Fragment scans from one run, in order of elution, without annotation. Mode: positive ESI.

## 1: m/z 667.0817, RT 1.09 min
strong (>30%): 622.030
medium (5-30%): 623.030 153.038 145.045 263.006 179.049 238.039 202.066 508.009 136.064

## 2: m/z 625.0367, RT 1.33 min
strong (>30%): 622.030
medium (5-30%): 623.030 540.006 477.989
weak (<5%): 558.017 455.988 541.009 475.993 393.971 415.967

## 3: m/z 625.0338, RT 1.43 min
strong (>30%): 622.031
medium (5-30%): 623.033 540.006 477.992
weak (<5%): 541.008 455.988 558.014 475.996 393.973 415.973

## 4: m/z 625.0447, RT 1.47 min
strong (>30%): 622.030
medium (5-30%): 623.033 540.006 477.988
weak (<5%): 558.019 393.970 475.993 455.990 351.963 415.975

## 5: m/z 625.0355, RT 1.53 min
strong (>30%): 622.031
medium (5-30%): 623.032 540.007 477.988 558.018
weak (<5%): 393.972 541.007 455.988 475.992 331.957

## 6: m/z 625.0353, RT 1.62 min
strong (>30%): 622.029
medium (5-30%): 623.031 540.005 477.992
weak (<5%): 455.991 558.014 475.992 541.008 393.972 415.967

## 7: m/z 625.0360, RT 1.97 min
strong (>30%): 622.029
medium (5-30%): 623.031 540.006 477.992
weak (<5%): 558.013 475.994 541.012 393.971 413.977 455.989

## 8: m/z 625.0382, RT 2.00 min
strong (>30%): 622.029
medium (5-30%): 623.029 540.004 477.989
weak (<5%): 558.015 393.969 541.008 413.976 475.989 331.956

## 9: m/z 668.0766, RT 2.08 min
strong (>30%): 622.031 136.060
medium (5-30%): 623.030 507.997 604.015 621.941 204.964
weak (<5%): 622.230 383.990 524.868

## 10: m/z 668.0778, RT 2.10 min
strong (>30%): 622.029 136.063
medium (5-30%): 623.033 605.034 540.005
weak (<5%): 502.759 334.009 540.048 393.969 428.012

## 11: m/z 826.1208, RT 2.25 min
strong (>30%): 622.030 188.072 205.096
medium (5-30%): 623.041 206.100
weak (<5%): 146.060 604.031 622.987 185.135 622.638

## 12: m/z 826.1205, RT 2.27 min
strong (>30%): 622.028 188.070
medium (5-30%): 205.095 623.035 189.074
weak (<5%): 206.097 622.983 146.050 624.008 643.987

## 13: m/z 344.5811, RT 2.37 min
strong (>30%): 136.062
medium (5-30%): 132.044 261.129 137.071 114.044 192.043 232.082 231.098 110.071
weak (<5%): 126.063

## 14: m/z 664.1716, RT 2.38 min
strong (>30%): 437.154 566.198 293.099
medium (5-30%): 438.154 567.201 622.030 664.178 177.030 259.111 535.132

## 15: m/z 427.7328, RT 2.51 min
strong (>30%): 136.061 144.064
medium (5-30%): 97.030 148.040 232.066 186.061 144.041 250.077 110.069 160.042

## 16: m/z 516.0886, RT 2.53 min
strong (>30%): 136.061
medium (5-30%): 313.145 348.071 211.144 417.898 502.076 279.096 498.257 506.768 154.047

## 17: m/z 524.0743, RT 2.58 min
strong (>30%): 136.062
medium (5-30%): 348.071 481.950 177.031 288.064 314.034 479.963 263.130 497.954 84.084

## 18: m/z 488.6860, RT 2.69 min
strong (>30%): 313.139
medium (5-30%): 406.138 277.104 168.067 241.078 214.073 313.097 148.061 314.137 130.048

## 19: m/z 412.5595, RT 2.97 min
strong (>30%): 136.061
medium (5-30%): 397.018 137.062 335.075 379.009 359.066 154.942 156.096 169.127 216.030

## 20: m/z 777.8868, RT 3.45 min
strong (>30%): 316.111 387.151 227.065 245.075
medium (5-30%): 486.222 258.107 130.051 133.058 288.121 317.113

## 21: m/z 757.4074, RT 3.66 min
strong (>30%): 284.159 383.230
medium (5-30%): 256.166 384.231 496.314 185.090 285.162 244.091 243.138 375.191

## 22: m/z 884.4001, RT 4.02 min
strong (>30%): 608.320 608.816 609.313
medium (5-30%): 706.872 471.249 143.118 487.253 386.197 197.127 273.117

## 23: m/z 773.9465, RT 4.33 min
strong (>30%): 480.276 481.279
medium (5-30%): 498.288 462.266 516.297 482.281 499.291
weak (<5%): 463.269 337.251 126.022

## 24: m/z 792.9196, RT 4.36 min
strong (>30%): 480.273 462.261
medium (5-30%): 481.275 538.271 498.294 463.274 341.181 516.294 482.266 205.098

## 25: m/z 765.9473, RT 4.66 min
strong (>30%): 462.264 480.278 498.291
medium (5-30%): 463.267 516.296 481.280 499.295 482.281 464.269 517.303

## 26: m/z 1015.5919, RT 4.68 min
strong (>30%): 462.267 480.275 498.285
medium (5-30%): 337.253 463.267 499.294 481.283 516.307 464.273 517.312

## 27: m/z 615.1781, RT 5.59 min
strong (>30%): 615.183
medium (5-30%): 130.050 274.090 216.030 317.958 391.133 556.200 162.055 193.100 340.103

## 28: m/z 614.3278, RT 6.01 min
strong (>30%): 311.253 188.090 152.070
medium (5-30%): 557.161 530.287 312.254 206.100 220.033 294.073 512.276

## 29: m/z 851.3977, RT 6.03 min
strong (>30%): 437.196
medium (5-30%): 438.201 136.080 120.081 159.089 129.106 385.285 437.112 207.106 344.155

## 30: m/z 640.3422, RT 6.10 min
strong (>30%): 337.270
medium (5-30%): 338.276 220.034 188.090
weak (<5%): 268.055 95.086 339.282 263.237 286.073 206.097

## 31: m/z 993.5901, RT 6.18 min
strong (>30%): 542.324 543.326
medium (5-30%): 104.106 542.234 184.075
weak (<5%): 524.308 369.206 218.112 159.090 544.316

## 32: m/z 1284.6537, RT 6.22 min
strong (>30%): 664.344 665.356
medium (5-30%): 628.323 666.354 688.347 580.303 646.339
weak (<5%): 518.339 206.105 224.111

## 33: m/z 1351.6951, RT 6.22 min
strong (>30%): 664.358 688.351 689.355 665.351
medium (5-30%): 686.333 664.260 670.348 690.344 652.328 687.326

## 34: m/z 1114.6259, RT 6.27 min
strong (>30%): 494.325 495.325
medium (5-30%): 184.076 184.057 361.277 104.099 385.284 187.169
weak (<5%): 476.275 570.275

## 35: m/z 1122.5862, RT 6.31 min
strong (>30%): 361.273 502.294
medium (5-30%): 362.276 503.296
weak (<5%): 363.285 504.302 385.275 198.050 526.292 330.273

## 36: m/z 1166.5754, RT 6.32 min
strong (>30%): 361.275 362.278
medium (5-30%): 547.297 548.278 546.285 385.287 526.293 546.245 502.296 664.352

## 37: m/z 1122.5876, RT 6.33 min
strong (>30%): 361.272 502.296 362.271
medium (5-30%): 503.296 363.285
weak (<5%): 385.267 484.285 504.290 269.226 936.838

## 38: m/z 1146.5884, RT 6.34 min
strong (>30%): 526.292 385.273 527.300 386.279
medium (5-30%): 520.345 184.071 521.359 522.289 524.282 387.286

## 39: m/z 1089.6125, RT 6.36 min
strong (>30%): 184.072 520.339
medium (5-30%): 521.344 544.339 568.340 1087.682 569.343 545.345 542.318 185.076

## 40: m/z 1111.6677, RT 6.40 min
strong (>30%): 184.073 544.336 568.338
medium (5-30%): 1111.674 545.342 569.340 185.075 570.343 546.281
weak (<5%): 546.344

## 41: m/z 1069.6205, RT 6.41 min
strong (>30%): 184.073 568.337 502.293 544.336 526.290
medium (5-30%): 569.342 545.341 503.297 361.271 527.295

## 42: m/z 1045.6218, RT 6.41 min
strong (>30%): 184.073 544.339 502.291
medium (5-30%): 545.340 361.271 503.300 521.340 520.341 484.280 524.286

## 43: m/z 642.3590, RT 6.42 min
strong (>30%): 339.289
medium (5-30%): 340.295 188.087 283.017 363.286 220.038 268.056 364.300 265.010 265.262

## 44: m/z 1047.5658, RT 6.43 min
strong (>30%): 520.336 184.075 502.289 521.341 544.339
medium (5-30%): 503.294 484.271 542.314 361.266 522.356

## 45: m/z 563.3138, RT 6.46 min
strong (>30%): 104.107 184.072 507.245
medium (5-30%): 240.097 502.335 520.337
weak (<5%): 544.341 550.331 337.273 526.329

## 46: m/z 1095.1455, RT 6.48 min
strong (>30%): 520.340 521.343
medium (5-30%): 544.340 568.325 569.341 104.107 1090.703 522.353 545.366 566.343

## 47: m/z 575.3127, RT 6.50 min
strong (>30%): 313.273
medium (5-30%): 314.275 155.009 315.279
weak (<5%): 335.078 239.239 388.295 393.233 261.036 104.109

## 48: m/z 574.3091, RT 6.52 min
strong (>30%): 184.073 313.274
medium (5-30%): 185.076 314.274 155.009 98.985 125.001 387.294
weak (<5%): 104.110 261.037

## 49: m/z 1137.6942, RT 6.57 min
strong (>30%): 496.336 184.072
medium (5-30%): 497.339 498.344 518.313
weak (<5%): 313.270 520.331 454.296 204.090 548.245

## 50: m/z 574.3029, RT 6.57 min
strong (>30%): 313.267
medium (5-30%): 155.013 314.273 184.065 98.979 335.060 104.113 315.266 173.124
weak (<5%): 97.110

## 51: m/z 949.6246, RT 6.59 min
strong (>30%): 184.072 496.336
medium (5-30%): 497.340
weak (<5%): 185.075 454.290 498.343 478.327 313.269 436.276 314.273

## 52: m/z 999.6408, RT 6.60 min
strong (>30%): 184.073 546.353
medium (5-30%): 547.360 496.338 548.355 185.074
weak (<5%): 546.273 544.342 528.351 497.333

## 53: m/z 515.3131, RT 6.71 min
strong (>30%): 104.109 459.256
medium (5-30%): 313.283 478.356 146.984 478.282 478.326 86.094 313.232 105.107

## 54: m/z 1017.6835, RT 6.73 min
strong (>30%): 496.338 522.352 184.072 1017.685
medium (5-30%): 497.341 523.355 104.107 524.359 518.313
weak (<5%): 498.346

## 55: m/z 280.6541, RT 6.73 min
strong (>30%): 184.074 190.964
medium (5-30%): 125.000 154.941 136.931 228.982 192.956 86.097 118.920 210.965

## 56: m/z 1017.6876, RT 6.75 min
strong (>30%): 522.353 496.336 184.071 1017.682 523.354
medium (5-30%): 497.342 104.108 185.077
weak (<5%): 498.337 478.322

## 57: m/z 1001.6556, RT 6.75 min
strong (>30%): 522.354 184.073
medium (5-30%): 523.358 524.362
weak (<5%): 185.074 480.307 504.347 518.321 520.331 496.336

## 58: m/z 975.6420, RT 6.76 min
strong (>30%): 496.337
medium (5-30%): 497.341 184.071 498.343
weak (<5%): 104.106 185.075 496.169 129.099 480.305 478.324

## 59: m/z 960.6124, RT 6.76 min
strong (>30%): 480.309 339.286
medium (5-30%): 184.068 462.285 481.303 522.347 340.293 523.350 482.307 216.066

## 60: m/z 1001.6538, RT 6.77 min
strong (>30%): 522.356 184.073
medium (5-30%): 523.356 520.332 104.107 518.321 519.316 496.344 544.331 524.369

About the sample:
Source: Mus musculus
Instrument: maXis
Material: liver
Treatment: antibiotics and bile acid gavage
Dataset: Antibiotic Mice Liver data
